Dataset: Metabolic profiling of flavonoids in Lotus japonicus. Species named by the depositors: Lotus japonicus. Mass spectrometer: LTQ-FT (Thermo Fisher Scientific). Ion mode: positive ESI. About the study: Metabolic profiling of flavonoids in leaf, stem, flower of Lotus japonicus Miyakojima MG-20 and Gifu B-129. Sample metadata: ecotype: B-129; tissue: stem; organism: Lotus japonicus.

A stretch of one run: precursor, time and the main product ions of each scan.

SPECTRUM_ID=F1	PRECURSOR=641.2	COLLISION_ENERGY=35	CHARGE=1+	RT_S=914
#|m/z|intensidade (%)
1|383.0|100
2|384.0|12
3|423.1|2
4|494.1|5
5|512.0|86
6|513.0|19
7|552.1|2
8|623.1|16
9|624.2|4
END

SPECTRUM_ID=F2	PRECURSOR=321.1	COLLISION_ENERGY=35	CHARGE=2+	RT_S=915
#|m/z|intensidade (%)
1|129.9|62
2|256.5|100
3|256.9|35
4|257.5|13
5|280.5|10
6|289.5|16
7|312.1|20
8|312.5|33
9|313.0|11
10|383.0|66
11|384.0|13
12|384.2|11
13|512.0|36
14|551.9|12
END

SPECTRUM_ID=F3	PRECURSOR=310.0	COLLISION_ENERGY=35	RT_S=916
#|m/z|intensidade (%)
1|176.9|10
2|201.9|17
3|203.9|27
4|209.0|8
5|244.0|29
6|245.0|19
7|246.0|73
8|247.0|17
9|266.8|9
10|267.9|62
11|268.9|8
12|281.0|15
13|281.9|100
14|282.9|16
END

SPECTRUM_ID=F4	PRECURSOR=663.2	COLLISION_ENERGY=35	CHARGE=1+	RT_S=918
#|m/z|intensidade (%)
1|376.0|5
2|405.1|29
3|406.1|5
4|516.0|5
5|534.1|100
6|535.1|20
7|645.1|17
8|646.1|4
END

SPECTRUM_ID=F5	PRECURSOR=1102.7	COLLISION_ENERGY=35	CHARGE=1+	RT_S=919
#|m/z|intensidade (%)
1|485.1|20
2|607.2|16
3|647.2|26
4|665.2|100
5|666.2|51
6|892.3|28
7|893.2|15
8|893.4|15
9|1043.4|44
10|1044.4|35
11|1083.4|21
12|1083.7|14
13|1084.5|21
14|1084.7|16
END

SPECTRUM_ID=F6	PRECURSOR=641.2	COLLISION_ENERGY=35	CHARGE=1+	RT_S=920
#|m/z|intensidade (%)
1|383.0|100
2|384.0|17
3|423.2|3
4|494.0|3
5|512.0|99
6|513.0|14
7|623.1|15
8|624.1|3
END

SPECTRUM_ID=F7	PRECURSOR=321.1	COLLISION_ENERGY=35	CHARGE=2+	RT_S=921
#|m/z|intensidade (%)
1|129.9|74
2|247.5|9
3|256.5|100
4|256.9|28
5|257.5|12
6|289.5|22
7|312.1|19
8|312.5|50
9|313.0|9
10|383.0|84
11|384.0|12
12|512.0|48
13|513.1|10
14|514.0|10
END

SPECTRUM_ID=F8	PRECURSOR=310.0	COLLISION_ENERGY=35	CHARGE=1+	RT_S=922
#|m/z|intensidade (%)
1|176.8|7
2|201.9|12
3|204.0|23
4|209.0|9
5|224.9|5
6|244.0|31
7|245.0|19
8|246.0|66
9|247.0|16
10|266.9|9
11|267.9|43
12|281.0|15
13|281.9|100
14|282.9|8
END

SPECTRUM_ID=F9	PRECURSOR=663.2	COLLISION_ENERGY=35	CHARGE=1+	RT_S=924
#|m/z|intensidade (%)
1|292.1|2
2|376.0|5
3|405.0|34
4|406.1|5
5|516.0|6
6|534.1|100
7|535.1|21
8|645.1|15
9|646.1|5
END

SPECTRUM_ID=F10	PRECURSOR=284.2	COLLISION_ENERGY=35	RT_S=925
#|m/z|intensidade (%)
1|152.0|100
2|153.0|4
3|157.0|3
4|194.1|10
5|195.0|2
6|196.0|8
7|201.0|16
8|202.1|2
9|222.1|9
10|238.1|14
11|240.1|75
12|241.1|11
13|266.1|14
14|266.9|4
END

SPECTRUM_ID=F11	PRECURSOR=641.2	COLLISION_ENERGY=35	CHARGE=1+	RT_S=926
#|m/z|intensidade (%)
1|383.1|100
2|384.1|17
3|423.0|3
4|494.1|4
5|512.0|89
6|513.1|18
7|623.1|16
8|624.2|6
END

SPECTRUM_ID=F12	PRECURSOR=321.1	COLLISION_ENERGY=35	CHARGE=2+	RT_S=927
#|m/z|intensidade (%)
1|129.9|62
2|247.5|9
3|256.5|100
4|256.9|21
5|257.5|11
6|289.5|25
7|312.0|19
8|312.5|34
9|313.0|13
10|383.1|66
11|384.0|11
12|423.0|8
13|512.1|47
14|513.1|12
END

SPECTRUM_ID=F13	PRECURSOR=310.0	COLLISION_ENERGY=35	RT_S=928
#|m/z|intensidade (%)
1|201.9|14
2|203.9|25
3|209.0|7
4|239.9|6
5|244.0|25
6|244.9|15
7|246.0|57
8|247.0|14
9|266.9|11
10|267.8|53
11|268.9|6
12|280.9|10
13|281.9|100
14|282.9|10
END

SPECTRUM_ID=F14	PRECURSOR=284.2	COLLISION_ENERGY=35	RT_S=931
#|m/z|intensidade (%)
1|152.0|22
2|155.0|3
3|156.9|4
4|185.0|2
5|194.1|16
6|196.1|10
7|201.0|17
8|222.0|9
9|238.1|22
10|239.0|5
11|240.1|100
12|241.0|12
13|266.0|17
14|266.9|5
END

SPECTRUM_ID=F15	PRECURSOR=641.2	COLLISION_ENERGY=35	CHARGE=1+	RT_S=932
#|m/z|intensidade (%)
1|225.0|2
2|383.0|93
3|384.0|16
4|423.0|3
5|493.8|3
6|494.0|4
7|494.2|3
8|512.0|100
9|513.0|17
10|552.1|2
11|623.0|21
12|624.1|5
END

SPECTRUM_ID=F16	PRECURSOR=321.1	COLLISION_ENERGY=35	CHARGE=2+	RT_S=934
#|m/z|intensidade (%)
1|129.9|86
2|256.4|100
3|257.0|27
4|257.4|15
5|289.5|23
6|290.1|12
7|312.0|20
8|312.5|33
9|312.9|11
10|313.1|11
11|383.0|75
12|384.1|13
13|512.0|67
14|513.1|11
END

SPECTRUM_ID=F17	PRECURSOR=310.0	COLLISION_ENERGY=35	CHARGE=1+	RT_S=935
#|m/z|intensidade (%)
1|175.0|6
2|176.9|7
3|201.9|13
4|203.9|24
5|209.0|9
6|244.0|35
7|245.0|18
8|246.0|65
9|247.0|17
10|266.8|9
11|267.9|56
12|281.0|16
13|281.9|100
14|283.0|12
END

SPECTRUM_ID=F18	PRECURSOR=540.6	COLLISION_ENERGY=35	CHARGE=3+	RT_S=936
#|m/z|intensidade (%)
1|491.0|13
2|491.4|15
3|491.8|6
4|497.7|7
5|498.2|4
6|509.4|8
7|509.8|8
8|525.5|9
9|526.0|4
10|679.7|4
11|680.2|4
12|736.3|100
13|736.8|79
14|737.2|39
END

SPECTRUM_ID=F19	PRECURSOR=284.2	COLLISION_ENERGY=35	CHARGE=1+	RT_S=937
#|m/z|intensidade (%)
1|157.0|3
2|194.0|15
3|196.0|11
4|201.1|18
5|222.1|8
6|238.1|21
7|239.0|3
8|240.0|100
9|241.1|14
10|266.1|17
11|267.1|3
END

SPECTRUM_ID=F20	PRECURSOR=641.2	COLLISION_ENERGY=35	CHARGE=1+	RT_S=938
#|m/z|intensidade (%)
1|383.0|85
2|383.9|12
3|494.1|6
4|512.0|100
5|513.0|15
6|552.0|3
7|555.4|3
8|575.8|3
9|593.9|4
10|595.0|3
11|602.2|3
12|604.9|3
13|623.1|20
14|624.1|9
END

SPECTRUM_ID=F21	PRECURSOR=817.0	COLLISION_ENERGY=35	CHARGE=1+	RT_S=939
#|m/z|intensidade (%)
1|241.9|11
2|343.8|12
3|345.9|18
4|347.9|8
5|437.9|44
6|438.7|11
7|438.9|9
8|439.8|100
9|440.8|18
10|441.0|10
11|441.9|44
12|457.5|8
13|534.0|16
14|619.1|8
END

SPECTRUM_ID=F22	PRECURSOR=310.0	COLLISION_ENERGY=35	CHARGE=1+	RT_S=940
#|m/z|intensidade (%)
1|201.9|15
2|203.9|21
3|209.0|9
4|210.0|6
5|211.1|6
6|244.0|31
7|245.0|23
8|246.0|66
9|246.9|19
10|266.8|6
11|267.9|69
12|280.9|15
13|281.9|100
14|282.9|14
END

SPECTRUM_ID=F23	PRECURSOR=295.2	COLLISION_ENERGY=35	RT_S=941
#|m/z|intensidade (%)
1|144.9|3
2|162.9|5
3|180.0|25
4|249.0|4
5|252.9|3
6|278.1|100
7|279.0|5
END

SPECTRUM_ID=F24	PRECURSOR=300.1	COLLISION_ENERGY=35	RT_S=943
#|m/z|intensidade (%)
1|170.0|20
2|185.0|100
3|185.8|7
4|236.1|11
5|241.6|15
6|241.9|48
7|255.1|7
8|257.1|15
9|257.9|17
10|258.8|10
11|273.0|41
12|278.0|9
13|281.1|12
14|282.9|9
END

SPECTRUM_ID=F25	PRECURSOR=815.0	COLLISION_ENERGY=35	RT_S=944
#|m/z|intensidade (%)
1|241.9|11
2|343.9|18
3|345.8|18
4|346.0|16
5|437.9|82
6|438.7|8
7|438.8|12
8|439.0|11
9|439.9|100
10|441.0|6
11|441.9|23
12|457.7|8
13|531.8|13
14|533.9|14
END

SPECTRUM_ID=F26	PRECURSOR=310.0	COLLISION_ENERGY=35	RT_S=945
#|m/z|intensidade (%)
1|176.9|8
2|201.9|13
3|203.9|22
4|209.0|7
5|210.0|9
6|244.0|25
7|245.0|19
8|245.9|63
9|246.9|16
10|266.8|9
11|267.8|63
12|281.0|13
13|281.9|100
14|282.9|11
END

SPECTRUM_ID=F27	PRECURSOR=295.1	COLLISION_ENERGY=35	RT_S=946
#|m/z|intensidade (%)
1|144.9|3
2|162.8|6
3|180.0|23
4|249.0|5
5|252.9|4
6|278.0|100
7|279.1|8
END

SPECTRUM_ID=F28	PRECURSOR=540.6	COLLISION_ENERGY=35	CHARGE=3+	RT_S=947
#|m/z|intensidade (%)
1|491.1|12
2|491.4|11
3|491.7|5
4|497.6|6
5|498.3|4
6|509.5|7
7|509.8|11
8|525.5|7
9|525.9|4
10|680.3|5
11|736.2|100
12|736.8|73
13|737.2|29
14|737.8|8
END

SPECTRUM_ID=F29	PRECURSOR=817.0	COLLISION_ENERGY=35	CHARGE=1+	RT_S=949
#|m/z|intensidade (%)
1|241.9|9
2|343.8|12
3|344.0|12
4|345.9|19
5|347.9|10
6|437.8|45
7|438.6|6
8|438.9|10
9|439.9|100
10|440.9|22
11|441.9|46
12|531.9|8
13|533.9|17
14|749.2|8
END

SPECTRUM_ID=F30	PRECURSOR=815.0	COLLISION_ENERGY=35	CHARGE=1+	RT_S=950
#|m/z|intensidade (%)
1|241.9|7
2|343.9|14
3|345.9|16
4|437.9|89
5|438.8|15
6|439.2|5
7|439.8|100
8|440.9|11
9|441.9|23
10|457.3|6
11|531.7|10
12|533.8|12
13|617.0|4
14|618.9|7
END

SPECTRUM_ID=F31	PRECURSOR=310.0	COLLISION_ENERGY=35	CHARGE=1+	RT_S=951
#|m/z|intensidade (%)
1|176.9|8
2|201.9|14
3|203.9|26
4|209.0|8
5|244.0|37
6|245.0|20
7|246.0|70
8|247.0|21
9|266.9|10
10|267.9|66
11|268.9|11
12|281.0|17
13|281.9|100
14|282.8|10
END

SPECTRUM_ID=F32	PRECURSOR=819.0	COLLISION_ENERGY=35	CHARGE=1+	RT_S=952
#|m/z|intensidade (%)
1|241.9|8
2|345.9|17
3|347.9|16
4|437.9|18
5|439.8|100
6|440.9|19
7|441.9|89
8|442.9|14
9|443.9|13
10|457.5|7
11|533.9|15
12|535.6|7
13|535.9|11
14|619.1|8
END

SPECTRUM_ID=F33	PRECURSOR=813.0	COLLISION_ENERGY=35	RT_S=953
#|m/z|intensidade (%)
1|343.8|16
2|437.9|100
3|438.9|13
4|439.8|63
5|531.9|15
6|680.2|14
7|680.8|32
8|681.3|12
9|736.2|11
10|736.7|28
11|737.3|95
12|737.8|31
13|788.8|23
14|802.7|44
END

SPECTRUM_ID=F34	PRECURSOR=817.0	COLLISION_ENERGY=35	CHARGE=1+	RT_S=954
#|m/z|intensidade (%)
1|242.0|8
2|343.9|9
3|345.8|19
4|347.9|9
5|437.9|40
6|438.9|10
7|439.9|100
8|440.9|17
9|441.9|45
10|443.8|7
11|533.9|12
12|535.7|7
13|535.9|6
14|619.0|6
END

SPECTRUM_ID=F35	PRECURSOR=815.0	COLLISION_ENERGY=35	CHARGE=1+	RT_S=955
#|m/z|intensidade (%)
1|241.9|14
2|343.9|15
3|345.9|17
4|437.8|95
5|438.9|17
6|439.9|100
7|440.9|10
8|441.9|22
9|455.5|5
10|457.4|7
11|531.9|9
12|533.8|12
13|534.0|11
14|617.0|6
END

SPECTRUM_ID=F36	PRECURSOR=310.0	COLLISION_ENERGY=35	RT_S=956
#|m/z|intensidade (%)
1|176.9|8
2|201.8|14
3|203.9|20
4|209.0|7
5|243.9|23
6|244.9|18
7|245.9|66
8|247.0|14
9|266.8|7
10|267.8|62
11|268.9|6
12|280.9|14
13|281.9|100
14|282.9|10
END

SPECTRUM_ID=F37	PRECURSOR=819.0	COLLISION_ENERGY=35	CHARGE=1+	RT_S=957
#|m/z|intensidade (%)
1|242.0|10
2|244.0|7
3|345.9|20
4|347.8|13
5|437.9|21
6|438.9|7
7|439.9|100
8|440.9|20
9|441.8|88
10|442.8|16
11|443.8|16
12|459.5|8
13|534.0|11
14|535.9|11
END

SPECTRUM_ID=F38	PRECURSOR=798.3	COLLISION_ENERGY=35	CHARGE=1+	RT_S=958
#|m/z|intensidade (%)
1|516.6|22
2|559.1|17
3|590.6|30
4|590.8|22
5|609.2|17
6|630.1|18
7|648.1|35
8|648.4|67
9|648.6|82
10|648.8|100
11|656.7|17
12|768.7|18
13|780.2|27
14|780.8|40
END

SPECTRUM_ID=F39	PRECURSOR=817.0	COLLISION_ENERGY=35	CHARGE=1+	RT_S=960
#|m/z|intensidade (%)
1|241.9|7
2|343.9|10
3|344.1|7
4|345.9|20
5|347.8|7
6|438.0|41
7|438.8|11
8|439.9|100
9|440.8|20
10|441.8|44
11|457.4|6
12|533.9|13
13|535.8|9
14|619.0|8
END

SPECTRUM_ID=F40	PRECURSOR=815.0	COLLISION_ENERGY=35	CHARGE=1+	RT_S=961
#|m/z|intensidade (%)
1|241.9|9
2|343.9|18
3|345.8|13
4|346.0|10
5|437.9|88
6|438.9|15
7|439.9|100
8|440.8|13
9|441.8|25
10|455.4|8
11|457.4|8
12|532.0|8
13|533.8|13
14|534.0|12
END

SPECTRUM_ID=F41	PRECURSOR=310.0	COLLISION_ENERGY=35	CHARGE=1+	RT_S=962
#|m/z|intensidade (%)
1|201.8|10
2|203.9|24
3|209.0|14
4|243.9|32
5|245.0|20
6|246.0|67
7|246.9|22
8|266.8|10
9|267.8|66
10|268.8|10
11|281.0|11
12|281.9|100
13|282.9|13
14|292.0|10
END

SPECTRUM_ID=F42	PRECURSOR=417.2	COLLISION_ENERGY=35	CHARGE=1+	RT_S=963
#|m/z|intensidade (%)
1|147.0|7
2|150.0|5
3|165.0|7
4|182.9|2
5|237.0|14
6|255.1|100
7|256.1|13
8|352.1|3
9|399.0|3
10|400.0|7
END

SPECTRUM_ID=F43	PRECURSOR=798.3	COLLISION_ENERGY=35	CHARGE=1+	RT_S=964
#|m/z|intensidade (%)
1|496.0|13
2|496.5|10
3|516.5|12
4|590.6|14
5|648.7|100
6|754.1|13
7|761.4|13
8|761.9|12
9|763.1|11
10|778.9|13
11|780.2|21
12|780.5|21
13|780.9|12
14|781.1|15
END

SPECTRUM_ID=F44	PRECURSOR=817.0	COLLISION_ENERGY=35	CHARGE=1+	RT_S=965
#|m/z|intensidade (%)
1|241.9|9
2|344.0|6
3|345.9|17
4|347.9|7
5|437.9|45
6|438.9|10
7|439.8|100
8|440.8|14
9|441.8|42
10|531.9|7
11|533.7|7
12|534.0|8
13|535.9|7
14|621.0|6
END

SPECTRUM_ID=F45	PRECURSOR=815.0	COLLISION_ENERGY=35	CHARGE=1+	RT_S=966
#|m/z|intensidade (%)
1|242.0|13
2|343.9|22
3|346.0|17
4|437.9|91
5|438.8|20
6|439.9|100
7|440.7|12
8|440.9|12
9|441.9|30
10|457.3|8
11|531.6|8
12|533.9|19
13|618.9|8
14|804.4|13
END

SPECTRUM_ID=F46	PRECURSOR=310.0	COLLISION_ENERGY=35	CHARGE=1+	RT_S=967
#|m/z|intensidade (%)
1|201.9|13
2|203.9|25
3|207.9|8
4|209.0|9
5|244.0|27
6|245.0|23
7|246.0|71
8|246.9|16
9|266.9|9
10|267.9|62
11|268.9|9
12|280.9|11
13|281.9|100
14|282.9|11
END

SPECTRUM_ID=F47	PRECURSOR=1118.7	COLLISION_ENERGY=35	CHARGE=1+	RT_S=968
#|m/z|intensidade (%)
1|648.2|10
2|829.1|19
3|842.6|13
4|914.7|10
5|952.2|10
6|969.5|16
7|1027.7|9
8|1071.4|9
9|1083.6|11
10|1097.0|17
11|1099.2|13
12|1100.8|23
13|1101.3|100
14|1101.7|21
END

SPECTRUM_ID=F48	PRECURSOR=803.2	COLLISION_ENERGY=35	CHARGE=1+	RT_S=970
#|m/z|intensidade (%)
1|307.0|18
2|481.1|100
3|482.3|16
4|519.0|15
5|519.1|28
6|651.1|53
7|652.1|19
8|655.2|25
9|671.1|89
10|672.1|22
11|736.1|19
12|736.3|31
13|736.5|25
14|785.0|15
END

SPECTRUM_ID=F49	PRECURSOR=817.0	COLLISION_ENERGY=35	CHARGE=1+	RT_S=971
#|m/z|intensidade (%)
1|242.1|7
2|343.8|10
3|345.7|12
4|345.9|13
5|346.1|8
6|347.9|8
7|437.9|36
8|438.9|11
9|439.9|100
10|441.0|19
11|441.9|52
12|457.6|8
13|533.9|11
14|621.0|8
END

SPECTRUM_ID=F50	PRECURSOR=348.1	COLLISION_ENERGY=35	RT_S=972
#|m/z|intensidade (%)
1|122.9|17
2|150.9|32
3|151.9|2
4|169.0|100
5|169.9|7
6|180.0|13
7|185.9|11
8|234.8|3
9|235.0|3
10|276.9|2
11|303.0|3
12|305.9|4
13|306.8|3
14|330.7|6
END

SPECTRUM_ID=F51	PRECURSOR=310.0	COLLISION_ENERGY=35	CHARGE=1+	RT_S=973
#|m/z|intensidade (%)
1|177.0|9
2|201.9|13
3|203.9|23
4|209.0|8
5|244.0|34
6|245.0|22
7|246.0|62
8|246.9|17
9|266.9|7
10|267.8|72
11|268.7|11
12|280.9|16
13|281.9|100
14|282.9|13
END

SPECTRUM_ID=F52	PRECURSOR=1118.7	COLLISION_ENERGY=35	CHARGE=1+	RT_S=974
#|m/z|intensidade (%)
1|609.3|13
2|646.9|11
3|810.0|11
4|818.7|13
5|860.2|22
6|865.5|16
7|912.3|18
8|1000.0|12
9|1029.9|19
10|1070.6|11
11|1071.7|14
12|1072.0|19
13|1100.7|15
14|1101.3|100
END

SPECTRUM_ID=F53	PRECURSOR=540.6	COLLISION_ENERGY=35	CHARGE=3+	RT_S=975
#|m/z|intensidade (%)
1|491.2|19
2|497.6|4
3|497.8|4
4|509.5|12
5|509.8|8
6|525.4|9
7|525.8|7
8|679.7|4
9|680.3|4
10|680.7|4
11|736.4|100
12|736.8|75
13|737.2|21
14|737.8|6
END

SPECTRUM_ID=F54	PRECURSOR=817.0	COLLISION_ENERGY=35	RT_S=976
#|m/z|intensidade (%)
1|242.0|7
2|343.8|7
3|345.8|19
4|347.9|7
5|437.9|48
6|438.8|7
7|439.1|11
8|439.9|100
9|440.9|18
10|441.8|41
11|457.5|10
12|533.7|7
13|534.0|13
14|619.0|8
END

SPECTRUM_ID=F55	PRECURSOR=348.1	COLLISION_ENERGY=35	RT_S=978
#|m/z|intensidade (%)
1|123.0|16
2|150.9|25
3|168.9|100
4|169.9|6
5|180.0|12
6|185.9|11
7|234.9|3
8|302.0|3
9|303.0|5
10|307.8|3
11|328.7|3
12|328.9|4
13|330.6|5
14|331.1|3
END

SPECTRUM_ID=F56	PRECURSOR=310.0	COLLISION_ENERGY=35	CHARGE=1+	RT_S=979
#|m/z|intensidade (%)
1|176.9|8
2|201.9|13
3|203.9|21
4|208.0|8
5|209.0|10
6|244.0|33
7|245.0|27
8|245.9|65
9|246.9|18
10|267.8|65
11|268.8|12
12|280.9|14
13|281.9|100
14|283.0|8
END

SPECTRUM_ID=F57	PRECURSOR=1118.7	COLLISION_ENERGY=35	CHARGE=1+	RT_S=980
#|m/z|intensidade (%)
1|897.9|19
2|951.4|14
3|980.7|14
4|1016.0|17
5|1035.6|17
6|1036.9|14
7|1052.4|19
8|1061.7|15
9|1078.9|12
10|1080.1|12
11|1083.4|14
12|1090.0|16
13|1101.1|44
14|1101.4|100
END

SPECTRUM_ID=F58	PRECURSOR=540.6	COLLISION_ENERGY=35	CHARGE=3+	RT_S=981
#|m/z|intensidade (%)
1|491.1|18
2|491.5|12
3|497.6|8
4|498.3|4
5|509.5|7
6|509.8|9
7|522.0|3
8|525.6|9
9|582.6|4
10|679.6|4
11|736.3|100
12|736.7|58
13|737.3|32
14|737.8|6
END

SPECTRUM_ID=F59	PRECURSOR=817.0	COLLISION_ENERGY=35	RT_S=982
#|m/z|intensidade (%)
1|241.9|6
2|343.9|11
3|345.8|11
4|347.9|9
5|437.9|43
6|438.8|6
7|439.9|100
8|440.8|13
9|441.9|28
10|443.8|8
11|457.5|9
12|533.8|20
13|535.8|7
14|619.0|7
END

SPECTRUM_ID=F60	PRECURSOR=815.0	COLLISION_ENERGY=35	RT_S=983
#|m/z|intensidade (%)
1|243.8|5
2|319.3|8
3|343.8|12
4|345.9|22
5|437.9|64
6|439.0|12
7|439.8|100
8|440.9|9
9|441.8|20
10|455.5|7
11|531.9|10
12|533.8|11
13|534.0|10
14|619.0|6
END
